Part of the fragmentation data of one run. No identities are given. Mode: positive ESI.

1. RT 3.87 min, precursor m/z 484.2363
> 20 %: [335.160; 395.183; 484.237]
5–20 %: [336.169; 396.187; 423.211]
≤ 5 %: [201.051; 307.163; 313.178; 337.164; 395.255; 397.184; 424.217]

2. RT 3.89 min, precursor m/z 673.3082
> 20 %: [164.070; 301.117; 673.313]
5–20 %: [165.074; 302.120; 313.178]
≤ 5 %: [295.173; 301.167; 314.183]

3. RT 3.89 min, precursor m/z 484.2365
> 20 %: [335.161; 395.181; 484.237]
5–20 %: [336.163; 396.190; 423.214]
≤ 5 %: [201.049; 313.177; 397.190; 424.208]

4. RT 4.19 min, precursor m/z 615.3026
> 20 %: [164.069; 301.117; 302.120]
5–20 %: [615.304]
≤ 5 %: [165.072]

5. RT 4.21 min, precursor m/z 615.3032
> 20 %: [164.070; 301.117]
5–20 %: [165.072; 302.121; 615.306]

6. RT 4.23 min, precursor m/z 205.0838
> 20 %: [146.059; 149.023; 163.097]
5–20 %: [101.986; 104.043; 109.104; 111.082; 124.100; 147.054; 149.052; 150.017; 159.090; 162.999; 169.081; 169.125; 170.088; 181.015; 181.892; 187.101; 187.980; 188.078; 195.016]

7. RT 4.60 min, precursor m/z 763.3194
> 20 %: [254.080; 391.127]
5–20 %: [255.082; 256.060; 295.167; 313.180; 373.116; 392.134]
≤ 5 %: [105.034; 267.171; 269.093; 277.157; 374.119]

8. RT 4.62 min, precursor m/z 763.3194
> 20 %: [254.080; 391.127]
5–20 %: [255.083; 256.059; 295.167; 313.179; 373.119; 392.132]
≤ 5 %: [105.033; 267.172; 269.089; 277.160; 374.117]

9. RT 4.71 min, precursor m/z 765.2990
> 20 %: [254.080; 256.059; 295.168]
5–20 %: [120.045; 138.056; 249.160; 255.078; 257.062; 267.172; 277.157; 296.170; 313.179; 314.180; 375.096; 391.125; 392.128; 414.205; 432.214]
≤ 5 %: [268.177; 319.165; 337.182; 355.190]

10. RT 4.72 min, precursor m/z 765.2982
> 20 %: [254.079; 256.060; 295.167]
5–20 %: [120.045; 255.078; 257.062; 267.172; 277.158; 296.173; 313.177; 355.191; 375.095; 391.125; 414.207; 432.219]
≤ 5 %: [138.054; 227.104; 249.161; 268.176; 314.180; 319.170; 373.201]

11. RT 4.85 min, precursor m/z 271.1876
> 20 %: [99.044]
5–20 %: [81.036; 82.030; 82.077; 83.020; 96.081; 97.094; 107.085; 109.100; 121.101; 141.051; 142.062; 152.005; 163.000; 193.004; 204.109; 211.045; 217.188; 230.134; 243.249; 253.158; 253.218]

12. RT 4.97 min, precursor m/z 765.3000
> 20 %: [255.075; 256.059; 313.178]
5–20 %: [257.062; 267.172; 295.168; 314.181]
≤ 5 %: [120.045; 138.054; 277.155; 285.180; 296.170; 355.188; 373.198; 432.213; 450.228; 510.248]

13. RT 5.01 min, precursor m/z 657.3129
> 20 %: [164.070; 269.189; 301.117; 302.119; 657.315]
5–20 %: [138.057; 147.116; 150.056; 159.079; 165.074; 211.110; 229.121; 251.176; 270.191; 279.171; 283.107; 295.166; 297.183; 313.179; 597.294]
≤ 5 %: [277.158; 284.113]

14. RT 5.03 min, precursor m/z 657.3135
> 20 %: [164.070; 269.188; 301.117; 657.317]
5–20 %: [147.115; 150.057; 159.079; 165.072; 173.096; 229.122; 251.177; 279.174; 283.109; 297.184; 302.119; 313.175; 597.291]
≤ 5 %: [185.095; 211.110; 252.179; 270.191; 280.178]

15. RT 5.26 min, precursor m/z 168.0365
> 20 %: [151.012; 151.093; 168.039]
5–20 %: [85.039; 99.915; 109.063; 121.101; 121.116; 122.067; 123.055; 123.075; 125.087; 126.066; 126.092; 140.081; 150.068; 152.012; 152.101]

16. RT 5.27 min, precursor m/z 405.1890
> 20 %: [134.060]
5–20 %: [135.062; 150.055; 267.174; 269.089; 283.106; 287.103; 295.166; 313.180]
≤ 5 %: [211.110; 225.125; 237.126; 239.111; 249.158; 253.122; 270.092; 277.162; 284.108; 288.106; 296.169; 402.140]

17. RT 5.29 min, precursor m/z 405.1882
> 20 %: [134.060; 269.091; 283.107]
5–20 %: [135.063; 150.053; 267.173; 270.095; 287.101; 295.168; 313.181; 402.144]
≤ 5 %: [116.049; 151.060; 211.111; 225.125; 277.158; 284.110; 288.104; 296.171]

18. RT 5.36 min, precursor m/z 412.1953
> 20 %: [148.075]
5–20 %: [149.078; 150.053; 225.120; 267.172; 277.159; 295.168]
≤ 5 %: [109.100; 171.079; 197.097; 199.110; 211.114; 225.088; 237.125; 239.111; 239.140; 253.120; 269.098; 271.155; 285.185; 297.124; 313.178]

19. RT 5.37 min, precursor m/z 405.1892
> 20 %: [134.060; 150.054; 269.090; 283.107]
5–20 %: [135.063; 287.100; 295.166; 313.178; 402.145]
≤ 5 %: [225.127; 239.108; 267.174; 270.093; 277.157; 284.109; 296.171]

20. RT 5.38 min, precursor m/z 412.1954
> 20 %: [148.075]
5–20 %: [149.080; 150.056; 225.114; 295.167]
≤ 5 %: [150.081; 201.088; 209.094; 211.106; 249.158; 267.178; 269.089; 277.155; 297.123; 313.180]

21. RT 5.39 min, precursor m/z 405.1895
> 20 %: [134.060; 150.055; 269.091; 283.106]
5–20 %: [135.063; 287.102; 295.167; 313.178; 402.146]
≤ 5 %: [116.049; 151.059; 211.110; 225.127; 239.111; 249.165; 253.124; 267.174; 270.094; 277.157; 284.108; 296.171]

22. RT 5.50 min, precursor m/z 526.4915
> 20 %: [526.494]
5–20 %: [134.061; 152.070; 313.178; 314.181]
≤ 5 %: [135.061; 153.073; 177.110; 184.168; 265.157; 267.188; 275.141; 278.130; 280.157; 293.153; 295.170; 327.207; 355.183; 381.205; 450.293; 452.296; 467.341]

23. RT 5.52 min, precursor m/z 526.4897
> 20 %: [152.070; 526.494]
5–20 %: [134.059; 184.169; 313.180]
≤ 5 %: [127.112; 152.097; 153.071; 171.076; 171.109; 197.132; 277.156; 280.150; 283.169; 293.161; 295.174; 314.182; 336.223; 355.189; 452.302; 465.327; 468.344]

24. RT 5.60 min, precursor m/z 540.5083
> 20 %: [540.510]
5–20 %: [184.168]
≤ 5 %: [185.172]

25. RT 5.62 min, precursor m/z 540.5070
> 20 %: [540.511]
5–20 %: [184.169]
≤ 5 %: [185.172; 357.344]

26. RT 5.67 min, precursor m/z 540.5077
> 20 %: [540.511]
5–20 %: [184.169]
≤ 5 %: [185.173; 357.346]

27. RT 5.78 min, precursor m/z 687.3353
> 20 %: [120.045; 257.091; 258.095; 313.181; 629.284]
5–20 %: [239.084; 240.068; 295.167; 314.178; 630.287; 687.335]
≤ 5 %: [92.050; 121.046; 255.136; 267.172; 277.159; 285.185; 315.178; 569.266; 611.270; 631.297]

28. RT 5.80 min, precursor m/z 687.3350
> 20 %: [120.045; 257.090; 295.168; 313.177]
5–20 %: [239.080; 258.094; 314.183; 629.281; 630.287; 687.336]
≤ 5 %: [121.050; 240.063; 240.087; 268.173; 277.165; 296.174; 315.189; 414.213; 432.213; 569.267; 570.270; 631.276]

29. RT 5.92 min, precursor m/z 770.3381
> 20 %: [399.095; 456.152; 457.155; 770.340]
5–20 %: [240.063; 241.069; 295.168; 296.170; 400.096]
≤ 5 %: [148.080; 160.036; 188.066; 267.173; 313.174; 314.179; 395.180; 415.203; 434.234; 458.157; 493.243]

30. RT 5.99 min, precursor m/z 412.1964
> 20 %: [148.075]
5–20 %: [149.078; 295.168]
≤ 5 %: [150.055; 225.128; 253.121; 267.173; 277.157; 285.182; 296.173; 313.179]

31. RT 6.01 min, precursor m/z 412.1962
> 20 %: [148.075]
5–20 %: [149.079; 295.169]
≤ 5 %: [120.081; 150.053; 159.080; 225.127; 239.105; 267.174; 277.156; 296.171; 313.179]

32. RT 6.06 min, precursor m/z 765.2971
> 20 %: [256.059; 313.179]
5–20 %: [257.062; 295.168; 314.181]
≤ 5 %: [120.045; 138.053; 253.121; 267.173; 277.158; 296.171; 355.187; 432.214; 450.226; 510.247]

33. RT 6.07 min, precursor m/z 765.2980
> 20 %: [256.059; 313.179]
5–20 %: [257.062; 295.168; 314.183]
≤ 5 %: [120.043; 138.056; 267.173; 277.155; 296.171; 355.190; 450.226; 510.246]

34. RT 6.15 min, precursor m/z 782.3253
> 20 %: [256.059; 313.179]
5–20 %: [257.062; 295.169; 314.182; 510.247]
≤ 5 %: [120.045; 267.173; 277.158; 296.172; 355.188; 373.198; 450.227]

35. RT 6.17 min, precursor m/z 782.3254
> 20 %: [256.059; 313.178]
5–20 %: [257.063; 295.167; 314.183]
≤ 5 %: [120.044; 138.054; 267.172; 277.157; 296.173; 355.189; 373.201; 432.214; 450.224; 510.247]

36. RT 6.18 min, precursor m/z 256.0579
> 20 %: [89.063; 239.149; 256.058]
5–20 %: [80.950; 116.999; 123.113; 126.037; 133.084; 135.001; 137.048; 146.106; 148.083; 159.016; 160.964; 161.158; 163.075; 167.071; 190.021; 196.034; 196.981; 220.222; 238.234]

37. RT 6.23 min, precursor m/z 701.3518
> 20 %: [134.060; 253.094; 271.107; 295.168; 643.299]
5–20 %: [120.043; 135.058; 227.106; 267.173; 272.111; 296.170; 313.174; 565.261; 644.301]
≤ 5 %: [183.117; 273.122; 277.157; 355.189; 432.212; 583.270; 583.305; 645.299]

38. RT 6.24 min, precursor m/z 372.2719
> 20 %: [183.100]
5–20 %: [164.107; 165.089; 184.103; 201.110; 243.122; 295.226]
≤ 5 %: [95.087; 109.068; 109.100; 113.133; 137.096; 155.109; 182.117; 200.126; 202.113; 242.134; 313.234; 355.241; 356.249]

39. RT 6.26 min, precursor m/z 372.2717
> 20 %: [183.101]
5–20 %: [113.132; 165.089; 184.104; 201.111; 243.122; 295.226; 355.245]
≤ 5 %: [109.102; 123.080; 137.094; 155.110; 164.106; 182.115; 225.113; 244.127; 296.231; 313.232; 356.249]

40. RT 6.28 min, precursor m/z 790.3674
> 20 %: [148.075; 283.107; 434.171; 790.367]
5–20 %: [149.078; 416.159; 435.174; 730.349]
≤ 5 %: [269.189; 297.118; 297.184; 417.165]

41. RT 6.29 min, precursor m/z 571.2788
> 20 %: [120.045; 257.091]
5–20 %: [121.047; 258.094; 269.189; 297.184; 315.194]
≤ 5 %: [239.080; 279.173; 298.187]

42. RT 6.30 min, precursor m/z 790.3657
> 20 %: [148.075; 434.169; 790.369]
5–20 %: [149.077; 416.159; 435.171]
≤ 5 %: [269.187; 279.176; 283.105; 297.122; 297.182; 417.166; 730.345; 731.353; 772.358]

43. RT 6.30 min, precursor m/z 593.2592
> 20 %: [279.073; 337.176; 593.262]
5–20 %: [280.076; 338.180]
≤ 5 %: [224.067; 281.079]

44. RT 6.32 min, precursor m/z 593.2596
> 20 %: [279.073; 337.176; 593.262]
5–20 %: [280.076; 338.180]
≤ 5 %: [224.069]

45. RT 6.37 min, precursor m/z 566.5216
> 20 %: [566.527]
5–20 %: [184.169]
≤ 5 %: [120.045; 184.199; 185.169; 211.036; 257.100; 280.160; 286.285; 297.173; 352.319; 383.364; 384.372]

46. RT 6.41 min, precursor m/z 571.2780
> 20 %: [120.045; 257.091]
5–20 %: [121.047; 258.095; 269.188; 297.184; 315.194]
≤ 5 %: [239.081; 279.174; 298.186; 308.147; 416.219]

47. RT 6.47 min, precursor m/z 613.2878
> 20 %: [120.045; 257.090; 269.188; 279.172; 297.185; 416.220]
5–20 %: [121.047; 133.086; 157.102; 164.070; 175.111; 177.110; 185.133; 195.115; 209.131; 239.080; 251.176; 258.095; 270.192; 398.212; 415.255; 417.224]

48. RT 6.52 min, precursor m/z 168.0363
> 20 %: [109.064; 151.011; 151.100; 168.040]
5–20 %: [82.025; 89.065; 123.079; 125.081; 126.063; 133.082; 149.025; 152.010]
≤ 5 %: [81.082; 151.878; 152.081]

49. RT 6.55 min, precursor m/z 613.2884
> 20 %: [120.044; 257.091; 269.188; 279.174; 297.184; 416.223]
5–20 %: [89.061; 121.046; 133.084; 147.114; 157.100; 177.111; 209.131; 213.124; 237.131; 239.080; 251.179; 258.094; 270.195; 398.210; 415.254; 417.224]

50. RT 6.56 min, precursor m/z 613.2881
> 20 %: [120.045; 133.085; 257.090; 269.188; 297.186]
5–20 %: [89.061; 121.048; 171.116; 177.110; 195.121; 211.113; 239.077; 251.181; 258.092; 270.187; 279.172; 398.216; 415.252; 416.221; 416.257; 417.224; 553.264]

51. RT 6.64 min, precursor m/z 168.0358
> 20 %: [125.089; 151.013; 168.037]
5–20 %: [79.877; 85.042; 93.069; 95.085; 99.045; 107.056; 107.087; 110.072; 124.085; 126.090; 150.061; 151.102; 152.015]
≤ 5 %: [127.079; 139.094; 149.025; 149.100; 151.085; 154.007]

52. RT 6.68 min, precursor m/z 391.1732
> 20 %: [120.044; 136.039; 255.075; 273.086; 313.179]
5–20 %: [121.047; 137.041; 149.024; 237.063; 256.077; 277.159; 295.166; 314.186]
≤ 5 %: [92.051; 123.080; 162.016; 189.093; 211.107; 253.119; 267.173; 274.085; 355.185]

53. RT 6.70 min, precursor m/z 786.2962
> 20 %: [395.180; 414.107; 786.301]
5–20 %: [335.161; 415.107]
≤ 5 %: [160.034; 277.060; 336.161; 396.093; 396.185; 397.187; 414.161; 416.116]

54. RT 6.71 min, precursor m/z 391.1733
> 20 %: [120.044; 136.039; 255.075; 273.085; 313.180]
5–20 %: [237.064; 256.078; 295.166; 314.181]
≤ 5 %: [92.050; 121.049; 137.043; 149.024; 253.118; 267.171; 274.089; 277.158]

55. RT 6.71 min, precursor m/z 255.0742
> 20 %: [213.007; 237.070; 255.075]
5–20 %: [98.988; 138.090; 150.956; 161.130; 163.150; 170.986; 177.049; 181.084; 191.097; 194.218; 194.933; 195.143; 199.121; 213.995; 233.041; 236.009; 236.128; 237.241; 239.148]

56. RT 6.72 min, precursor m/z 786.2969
> 20 %: [395.184; 414.106; 786.300]
5–20 %: [335.160; 415.108]
≤ 5 %: [160.036; 277.056; 313.179; 336.165; 396.181; 416.113]

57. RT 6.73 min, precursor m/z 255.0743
> 20 %: [255.073]
5–20 %: [72.091; 107.083; 120.046; 134.997; 139.073; 141.146; 149.132; 154.130; 158.149; 177.035; 194.919; 194.941; 194.986; 195.014; 213.009; 221.099; 231.021; 237.072; 238.070; 239.157; 240.763]

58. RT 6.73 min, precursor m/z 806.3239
> 20 %: [120.044; 255.076; 267.173; 295.168; 432.217]
5–20 %: [249.164; 256.079; 268.179; 277.158; 296.174; 313.178; 355.187; 374.113; 414.203; 415.215; 433.219; 492.238; 552.266]
≤ 5 %: [227.108; 269.087; 396.191; 549.235]

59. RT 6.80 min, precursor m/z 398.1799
> 20 %: [134.060; 269.091]
5–20 %: [135.062; 136.040; 255.072; 270.093; 277.156; 295.168; 313.179]
≤ 5 %: [116.051; 175.074; 207.114; 211.107; 249.163; 251.074; 252.085; 267.172; 271.097; 278.162; 296.168; 355.187; 388.128]

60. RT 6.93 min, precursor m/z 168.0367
> 20 %: [109.063; 125.086; 151.010; 168.039]
5–20 %: [88.873; 98.066; 124.087; 124.103; 133.082; 142.121; 151.097; 151.114; 152.014; 152.980]
≤ 5 %: [149.078; 150.063; 153.181]

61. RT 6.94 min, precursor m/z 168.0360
> 20 %: [82.027; 89.062; 125.089; 150.075; 151.010; 151.092; 168.036]
5–20 %: [72.083; 97.055; 107.050; 109.000; 109.065; 109.081; 111.071; 111.094; 123.090; 126.077; 127.052; 133.072; 139.099; 143.975; 147.095]

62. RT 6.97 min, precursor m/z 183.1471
> 20 %: [72.084; 156.138; 183.145]
5–20 %: [72.106; 86.076; 141.956; 157.137; 159.969]
≤ 5 %: [83.060; 90.911; 90.947; 100.082; 102.133; 107.974; 112.089; 131.972; 140.104; 147.126; 155.111; 159.951; 165.159; 167.076]

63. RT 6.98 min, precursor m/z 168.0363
> 20 %: [125.090; 151.010; 168.036]
5–20 %: [87.876; 89.063; 89.117; 107.965; 109.000; 109.061; 127.052; 128.017; 131.969; 148.085; 149.093; 150.051; 151.036; 151.056; 151.091]
≤ 5 %: [107.032; 127.121]

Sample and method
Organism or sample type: Euphorbia milii
Acquired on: Maxis II q-TOF
Preparation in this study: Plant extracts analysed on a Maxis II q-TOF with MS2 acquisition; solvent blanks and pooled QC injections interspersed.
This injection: material: stem
Data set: Various plant parts
